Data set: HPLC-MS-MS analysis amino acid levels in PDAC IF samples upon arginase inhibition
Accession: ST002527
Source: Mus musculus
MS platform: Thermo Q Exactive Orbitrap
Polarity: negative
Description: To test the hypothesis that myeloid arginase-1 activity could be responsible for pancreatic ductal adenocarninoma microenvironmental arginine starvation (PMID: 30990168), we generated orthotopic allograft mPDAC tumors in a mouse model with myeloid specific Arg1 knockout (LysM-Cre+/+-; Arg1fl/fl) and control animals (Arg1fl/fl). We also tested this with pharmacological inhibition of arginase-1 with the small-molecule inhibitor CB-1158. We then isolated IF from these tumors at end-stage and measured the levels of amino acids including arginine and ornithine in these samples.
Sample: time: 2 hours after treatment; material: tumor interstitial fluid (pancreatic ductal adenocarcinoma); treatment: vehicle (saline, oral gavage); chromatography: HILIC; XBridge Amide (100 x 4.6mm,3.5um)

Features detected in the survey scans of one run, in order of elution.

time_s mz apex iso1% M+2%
385 280.0676 4.6e4 - -
385 86.0332 4.5e4 - -
385 180.0879 4.4e4 - -
385 172.9415 3.8e4 - -
385 127.0767 3.1e4 - -
385 218.0308 2.8e4 - -
386 235.9969 1.6e5 - -
386 196.9859 1.4e5 - -
386 250.0568 8.0e4 - -
386 173.0030 4.5e4 - -
386 148.0334 3.5e4 - -
386 226.9584 3.4e4 - -
386 227.0925 3.0e4 - -
386 288.0128 2.8e4 - -
386 193.0238 2.3e4 - -
388 347.0260 7.2e5 13 -
388 102.0196 3.9e5 - -
388 365.0368 2.9e5 15 -
388 364.0526 2.3e5 13 45
388 158.9121 1.8e5 - -
388 251.0409 1.5e5 - -
388 270.9861 1.1e5 - -
388 130.0147 8.8e4 - -
388 236.9711 7.3e4 - -
388 382.0632 7.3e4 - -
388 255.0123 6.5e4 - -
388 228.9816 5.7e4 - -
388 382.0819 5.2e4 - -
388 178.0722 4.7e4 - -
388 177.0229 4.6e4 - -
388 291.0359 4.1e4 - -
388 115.0595 4.0e4 - -
388 364.0712 4.0e4 - -
388 255.1604 3.8e4 - -
388 292.0311 3.4e4 - -
388 172.9476 3.4e4 - -
388 180.0418 3.1e4 - -
388 163.0250 3.0e4 - -
389 254.0154 6.6e5 - -
389 190.0545 2.9e5 - -
389 204.1005 1.3e5 - -
389 383.0473 1.3e5 - -
389 137.0246 1.3e5 - -
389 141.0112 1.1e5 - -
389 254.9679 1.0e5 - -
389 253.0314 9.5e4 - -
389 208.0616 7.3e4 - -
389 374.9929 6.3e4 - -
389 229.0028 5.6e4 - -
389 237.0081 5.5e4 - -
389 94.0299 5.0e4 - -
389 226.9018 4.3e4 - -
389 221.0302 3.9e4 - -
389 370.0579 3.6e4 - -
389 210.3987 3.5e4 - -
389 91.0506 3.4e4 - -
389 127.0514 2.9e4 - -
391 184.0384 5.0e5 - -
391 314.9803 2.7e5 8 -
391 299.0065 1.9e5 - -
391 234.9759 1.8e5 - -
391 186.0354 1.5e5 - -
391 181.0508 1.3e5 - -
391 235.9736 1.2e5 - -
391 143.0211 1.2e5 - -
391 113.0358 1.1e5 - -
391 220.9959 1.0e5 - -
391 94.9807 9.6e4 - -
391 141.0216 9.2e4 - -
391 175.0248 8.9e4 - -
391 283.0287 7.8e4 - -
391 214.0491 7.1e4 - -
391 176.0387 6.6e4 - -
391 120.0667 6.2e4 - -
391 412.9579 5.8e4 - -
391 305.0129 5.6e4 - -
391 140.9714 5.1e4 - -
391 208.0829 5.1e4 - -
391 359.0151 5.0e4 - -
391 417.0257 3.0e4 - -
391 290.9360 2.7e4 - -
391 206.0669 2.2e4 - -
391 141.0640 2.0e4 - -
392 151.0613 3.3e5 - -
392 223.0202 1.8e5 - -
392 267.1086 1.7e5 - -
392 245.0302 1.7e5 - -
392 116.0255 7.2e4 - -
392 262.0566 7.0e4 - -
392 143.9916 4.4e4 - -
392 198.9759 2.9e4 - -
392 264.0441 2.7e4 - -
392 312.9265 2.6e4 - -
393 202.0723 5.8e4 - -
393 140.2402 4.0e4 - -
393 141.8005 3.7e4 - -
393 171.0276 3.2e4 - -
393 156.0786 3.1e4 - -
393 141.1928 2.9e4 - -
393 159.9654 2.6e4 - -
